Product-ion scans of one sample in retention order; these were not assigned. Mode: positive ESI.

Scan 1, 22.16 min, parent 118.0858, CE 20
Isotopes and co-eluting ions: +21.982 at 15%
mass/charge: 118.087
Height: 100.00

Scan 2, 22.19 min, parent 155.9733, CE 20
mass/charge: 98.976
Height: 100.00

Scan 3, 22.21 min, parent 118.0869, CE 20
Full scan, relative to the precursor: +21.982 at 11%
mass/charge: 118.087
Height: 100.00

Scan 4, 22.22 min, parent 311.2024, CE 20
mass/charge: 311.200
Height: 100.00

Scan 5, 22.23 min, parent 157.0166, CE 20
mass/charge: 98.976
Height: 100.00

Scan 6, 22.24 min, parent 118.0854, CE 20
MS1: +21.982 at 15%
mass/charge: 118.087
Height: 100.00

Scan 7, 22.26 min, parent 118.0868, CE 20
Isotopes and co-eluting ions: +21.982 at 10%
mass/charge: 118.087
Height: 100.00

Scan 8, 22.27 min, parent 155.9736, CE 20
mass/charge: 98.976
Height: 100.00

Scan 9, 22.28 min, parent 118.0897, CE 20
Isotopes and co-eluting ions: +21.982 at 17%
mass/charge: 118.087
Height: 100.00

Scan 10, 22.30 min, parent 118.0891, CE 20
mass/charge: 118.087
Height: 100.00

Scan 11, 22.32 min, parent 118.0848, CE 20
mass/charge: 118.087
Height: 100.00

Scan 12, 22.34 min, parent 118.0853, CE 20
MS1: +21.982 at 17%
mass/charge: 118.087
Height: 100.00

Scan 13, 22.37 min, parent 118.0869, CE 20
mass/charge: 72.081 118.087
Height: 60.64 100.00

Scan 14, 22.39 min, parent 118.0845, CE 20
mass/charge: 118.087
Height: 100.00

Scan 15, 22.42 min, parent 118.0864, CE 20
mass/charge: 118.087
Height: 100.00

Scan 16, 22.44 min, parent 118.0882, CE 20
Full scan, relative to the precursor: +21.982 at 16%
mass/charge: 118.087
Height: 100.00

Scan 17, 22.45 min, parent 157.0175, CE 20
mass/charge: 98.975
Height: 100.00

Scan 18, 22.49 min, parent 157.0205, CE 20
mass/charge: 98.976
Height: 100.00

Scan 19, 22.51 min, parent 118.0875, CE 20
mass/charge: 118.087
Height: 100.00

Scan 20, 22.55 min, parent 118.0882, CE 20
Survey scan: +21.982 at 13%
mass/charge: 72.082 118.087
Height: 47.71 100.00

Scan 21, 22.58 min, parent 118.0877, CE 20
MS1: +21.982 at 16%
mass/charge: 118.086
Height: 100.00

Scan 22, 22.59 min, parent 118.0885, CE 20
mass/charge: 118.087
Height: 100.00

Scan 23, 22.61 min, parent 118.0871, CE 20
mass/charge: 118.087
Height: 100.00

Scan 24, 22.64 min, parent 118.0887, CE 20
mass/charge: 118.086
Height: 100.00

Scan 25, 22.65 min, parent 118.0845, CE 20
mass/charge: 118.086
Height: 100.00

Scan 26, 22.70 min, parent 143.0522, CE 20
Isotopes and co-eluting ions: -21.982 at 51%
mass/charge: 83.021
Height: 100.00

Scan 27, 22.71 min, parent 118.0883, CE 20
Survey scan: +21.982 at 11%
mass/charge: 118.087
Height: 100.00

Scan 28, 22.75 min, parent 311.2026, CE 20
mass/charge: 311.200
Height: 100.00

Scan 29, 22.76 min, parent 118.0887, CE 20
mass/charge: 118.086
Height: 100.00

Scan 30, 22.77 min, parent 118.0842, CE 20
mass/charge: 118.087
Height: 100.00

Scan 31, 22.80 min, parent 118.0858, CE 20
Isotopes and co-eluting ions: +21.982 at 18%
mass/charge: 118.087
Height: 100.00

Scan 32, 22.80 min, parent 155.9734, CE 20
mass/charge: 98.975
Height: 100.00

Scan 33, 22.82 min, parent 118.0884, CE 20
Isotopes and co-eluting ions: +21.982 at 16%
mass/charge: 118.087
Height: 100.00

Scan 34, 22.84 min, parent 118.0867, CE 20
mass/charge: 118.086
Height: 100.00

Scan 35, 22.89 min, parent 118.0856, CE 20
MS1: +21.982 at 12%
mass/charge: 118.086
Height: 100.00

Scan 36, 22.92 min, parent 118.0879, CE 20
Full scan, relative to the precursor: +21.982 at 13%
mass/charge: 118.086
Height: 100.00

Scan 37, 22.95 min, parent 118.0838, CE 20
mass/charge: 72.081 118.086
Height: 59.33 100.00

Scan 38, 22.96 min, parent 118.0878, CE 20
mass/charge: 118.087
Height: 100.00

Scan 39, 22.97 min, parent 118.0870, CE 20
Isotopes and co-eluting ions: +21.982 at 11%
mass/charge: 118.087
Height: 100.00

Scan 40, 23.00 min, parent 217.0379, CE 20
mass/charge: 98.975 116.987
Height: 100.00 46.58

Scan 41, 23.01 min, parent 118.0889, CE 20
mass/charge: 118.087
Height: 100.00

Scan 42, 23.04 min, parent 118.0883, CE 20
mass/charge: 118.087
Height: 100.00

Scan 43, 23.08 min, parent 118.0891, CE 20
mass/charge: 118.087
Height: 100.00

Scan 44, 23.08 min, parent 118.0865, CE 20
mass/charge: 118.087
Height: 100.00

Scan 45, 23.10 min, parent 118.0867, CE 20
mass/charge: 118.087
Height: 100.00

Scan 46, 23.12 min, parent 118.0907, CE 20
mass/charge: 118.087
Height: 100.00

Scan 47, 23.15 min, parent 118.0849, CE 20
mass/charge: 118.087
Height: 100.00

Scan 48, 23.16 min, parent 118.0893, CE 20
mass/charge: 118.087
Height: 100.00

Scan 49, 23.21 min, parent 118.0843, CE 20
mass/charge: 118.086
Height: 100.00

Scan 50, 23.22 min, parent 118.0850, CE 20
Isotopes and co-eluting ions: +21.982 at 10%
mass/charge: 118.086
Height: 100.00

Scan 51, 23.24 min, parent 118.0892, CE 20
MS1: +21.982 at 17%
mass/charge: 118.087
Height: 100.00

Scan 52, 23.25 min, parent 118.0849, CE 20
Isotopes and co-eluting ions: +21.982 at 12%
mass/charge: 118.088
Height: 100.00

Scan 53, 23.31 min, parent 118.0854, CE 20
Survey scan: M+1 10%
mass/charge: 118.086
Height: 100.00

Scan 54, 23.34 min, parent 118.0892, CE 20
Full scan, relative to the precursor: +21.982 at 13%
mass/charge: 72.081 118.087
Height: 58.35 100.00

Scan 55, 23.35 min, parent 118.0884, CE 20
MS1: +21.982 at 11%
mass/charge: 118.088
Height: 100.00

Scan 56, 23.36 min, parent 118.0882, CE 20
mass/charge: 118.086
Height: 100.00

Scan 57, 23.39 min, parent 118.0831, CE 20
mass/charge: 118.087
Height: 100.00

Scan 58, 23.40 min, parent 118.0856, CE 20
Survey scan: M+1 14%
mass/charge: 118.087
Height: 100.00

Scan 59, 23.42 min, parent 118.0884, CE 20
mass/charge: 118.086
Height: 100.00

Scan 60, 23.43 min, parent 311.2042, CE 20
mass/charge: 311.203
Height: 100.00

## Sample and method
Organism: Homo sapiens
MS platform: Bruker Impact II QqTOF
Clinical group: compensated NAFLD-related cirrhosis
Method: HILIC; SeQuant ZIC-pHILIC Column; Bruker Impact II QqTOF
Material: serum
This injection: chromatography: HILIC; SeQuant ZIC-pHILIC Column
Title: Cirrhosis-related metabolomics study
Accession: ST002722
